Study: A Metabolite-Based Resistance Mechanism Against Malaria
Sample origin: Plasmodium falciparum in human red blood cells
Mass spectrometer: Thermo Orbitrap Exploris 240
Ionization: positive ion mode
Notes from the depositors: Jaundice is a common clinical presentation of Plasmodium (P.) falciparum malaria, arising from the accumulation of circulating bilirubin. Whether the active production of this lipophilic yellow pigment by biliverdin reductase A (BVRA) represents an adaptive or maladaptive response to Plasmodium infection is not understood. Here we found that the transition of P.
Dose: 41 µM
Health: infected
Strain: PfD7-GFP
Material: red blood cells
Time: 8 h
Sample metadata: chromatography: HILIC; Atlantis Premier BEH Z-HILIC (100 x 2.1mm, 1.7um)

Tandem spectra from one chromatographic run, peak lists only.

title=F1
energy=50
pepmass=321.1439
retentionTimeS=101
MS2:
55.5271 56 / 76.3857 68 / 121.8118 57 / 159.0271 100 / 195.8032 63 / 230.9807 56

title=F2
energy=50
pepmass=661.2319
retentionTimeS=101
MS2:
199.9077 13 / 362.0057 12 / 482.1234 18 / 483.1235 27 / 484.1349 27 / 485.1445 68
497.1421 46 / 498.1505 100 / 526.1426 18 / 543.1436 31 / 544.1580 60 / 557.1631 73
558.1696 25 / 616.1733 33 / 617.1797 47

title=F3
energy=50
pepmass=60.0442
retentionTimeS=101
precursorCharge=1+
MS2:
42.0337 1 / 43.0178 36 / 60.0443 100

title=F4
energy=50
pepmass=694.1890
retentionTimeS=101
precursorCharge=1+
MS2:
90.0503 7 / 95.0290 7 / 127.9417 7 / 483.1282 12 / 485.1376 7 / 496.6553 7
497.1392 22 / 498.1486 48 / 499.1518 38 / 500.1554 38 / 557.1599 33 / 558.1696 10
559.1706 56 / 616.1763 44 / 617.1805 16 / 618.1829 100

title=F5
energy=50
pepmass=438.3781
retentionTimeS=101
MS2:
73.9693 53 / 77.9585 63 / 89.0595 100 / 260.7365 73

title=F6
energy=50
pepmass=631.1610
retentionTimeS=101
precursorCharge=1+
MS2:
72.9619 96 / 75.0822 100 / 348.2610 98 / 471.1268 98

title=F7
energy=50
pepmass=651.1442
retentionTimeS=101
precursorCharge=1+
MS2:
310.9800 17 / 410.7329 19 / 483.1228 31 / 484.1314 30 / 496.1228 18 / 498.1470 43
499.1525 35 / 543.1509 27 / 556.1493 23 / 557.1663 30 / 558.1710 42 / 593.1274 19
616.1697 100

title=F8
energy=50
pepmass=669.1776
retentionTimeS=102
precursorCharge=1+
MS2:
84.9441 66 / 185.6925 66 / 366.4063 70 / 617.1842 100

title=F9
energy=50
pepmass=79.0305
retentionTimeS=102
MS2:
42.0338 16 / 46.9949 3 / 61.0106 51 / 62.0184 10 / 62.9898 4 / 63.9976 100

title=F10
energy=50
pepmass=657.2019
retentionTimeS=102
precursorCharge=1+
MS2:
115.0160 65 / 253.9624 57 / 255.9315 58 / 281.0583 61 / 281.7798 72 / 498.1586 81
557.1656 100 / 616.1783 81

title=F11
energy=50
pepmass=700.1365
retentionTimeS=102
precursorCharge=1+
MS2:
139.9685 56 / 178.1037 61 / 325.9753 61 / 479.9791 58 / 537.1140 65 / 610.1434 100
612.9760 56

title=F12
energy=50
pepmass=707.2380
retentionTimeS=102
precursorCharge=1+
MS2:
152.0361 80 / 163.0026 85 / 204.8319 87 / 373.2297 94 / 404.6606 100 / 499.2520 96

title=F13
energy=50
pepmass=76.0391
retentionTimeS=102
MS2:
52.7169 25 / 65.3865 24 / 66.7198 24 / 69.3528 22 / 76.0393 100

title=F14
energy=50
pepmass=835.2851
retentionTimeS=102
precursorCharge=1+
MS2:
237.7329 4 / 329.0432 5 / 446.9831 5 / 468.1023 6 / 483.1274 15 / 497.1433 36
498.1498 56 / 557.1630 86 / 616.1758 100

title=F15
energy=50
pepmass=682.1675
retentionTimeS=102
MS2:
94.1063 80 / 140.2533 68 / 143.2878 71 / 176.2429 75 / 519.1473 100

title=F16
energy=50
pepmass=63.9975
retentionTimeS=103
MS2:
48.4909 86 / 50.0659 100

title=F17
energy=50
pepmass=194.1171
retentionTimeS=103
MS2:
99.0138 21 / 107.0498 25 / 135.0443 100 / 194.1174 72

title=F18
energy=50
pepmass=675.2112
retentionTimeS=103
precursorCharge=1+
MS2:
90.0042 40 / 498.1441 61 / 499.1554 58 / 558.1694 100 / 617.1829 85

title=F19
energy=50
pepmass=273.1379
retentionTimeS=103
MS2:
106.0655 46 / 167.0734 49 / 180.0810 100 / 273.1357 60

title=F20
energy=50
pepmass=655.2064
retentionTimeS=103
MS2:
77.1208 100 / 111.9291 84 / 124.8690 90 / 516.1593 89

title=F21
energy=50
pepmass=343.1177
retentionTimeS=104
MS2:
67.3073 82 / 112.5985 78 / 162.2150 100 / 206.3923 83 / 259.2523 86

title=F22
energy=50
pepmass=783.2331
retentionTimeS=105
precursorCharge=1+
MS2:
468.1057 3 / 482.1190 4 / 483.1264 12 / 496.1422 2 / 497.1423 33 / 498.1496 52
557.0499 2 / 557.1626 82 / 616.1757 100 / 657.1993 3

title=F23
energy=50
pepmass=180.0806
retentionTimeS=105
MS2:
67.7693 55 / 87.0265 100 / 94.1389 63 / 124.9606 67 / 180.0826 83

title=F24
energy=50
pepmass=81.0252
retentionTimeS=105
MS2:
42.0338 15 / 47.9467 3 / 48.9908 3 / 54.0336 4 / 63.0064 49 / 64.0141 10
64.9855 5 / 65.9934 100

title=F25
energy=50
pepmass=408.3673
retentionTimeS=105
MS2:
53.9194 87 / 57.0300 82 / 83.0806 87 / 89.9795 100 / 192.8448 84

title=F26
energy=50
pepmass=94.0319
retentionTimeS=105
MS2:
45.9443 15 / 94.0320 100

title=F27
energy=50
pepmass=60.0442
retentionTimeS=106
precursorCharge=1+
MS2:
42.0338 1 / 43.0178 36 / 60.0443 100

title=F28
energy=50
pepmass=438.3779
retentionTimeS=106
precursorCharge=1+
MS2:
59.0540 79 / 89.0595 100 / 99.9114 82 / 187.0916 99 / 260.2305 88 / 333.7690 88
419.3028 94

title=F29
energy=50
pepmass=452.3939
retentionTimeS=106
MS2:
56.1435 83 / 78.0198 82 / 89.0600 100 / 210.3826 79

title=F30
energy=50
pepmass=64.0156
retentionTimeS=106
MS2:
40.9827 86 / 43.7095 86 / 48.5407 100

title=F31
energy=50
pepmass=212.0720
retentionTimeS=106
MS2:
58.0651 42 / 150.0543 100 / 212.0742 19

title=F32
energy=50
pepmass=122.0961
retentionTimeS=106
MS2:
91.0543 11 / 122.0962 100

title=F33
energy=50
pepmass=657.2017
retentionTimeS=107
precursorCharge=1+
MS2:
118.4254 70 / 139.1219 64 / 228.4336 100 / 243.0658 68 / 644.5315 84

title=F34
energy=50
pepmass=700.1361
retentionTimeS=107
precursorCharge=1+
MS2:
109.1597 90 / 160.3357 82 / 217.8728 81 / 228.4163 100 / 528.3908 89

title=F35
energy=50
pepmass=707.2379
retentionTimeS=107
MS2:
89.9725 66 / 134.0998 53 / 210.1556 48 / 215.9030 58 / 220.9544 54 / 228.1882 63
617.1798 100

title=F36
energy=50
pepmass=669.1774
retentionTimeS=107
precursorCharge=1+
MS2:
79.0818 50 / 345.1197 51 / 557.1677 84 / 616.1752 100

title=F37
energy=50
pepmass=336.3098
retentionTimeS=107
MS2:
53.1081 81 / 64.8484 87 / 91.8641 88 / 98.4285 85 / 127.6926 100 / 133.3156 98
138.3116 84 / 210.9015 98 / 260.0598 82

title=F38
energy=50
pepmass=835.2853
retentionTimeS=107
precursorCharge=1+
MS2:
101.8673 4 / 127.8582 4 / 149.9338 4 / 303.6713 4 / 382.3615 4 / 483.1263 15
497.1411 25 / 498.1492 52 / 557.1616 65 / 616.1759 100

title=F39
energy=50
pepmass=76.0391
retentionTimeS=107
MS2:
75.6775 38 / 76.0394 100

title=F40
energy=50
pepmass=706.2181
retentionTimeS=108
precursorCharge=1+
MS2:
74.3539 80 / 115.7916 85 / 117.1792 91 / 195.5237 76 / 360.6848 87 / 383.1458 94
495.2655 100
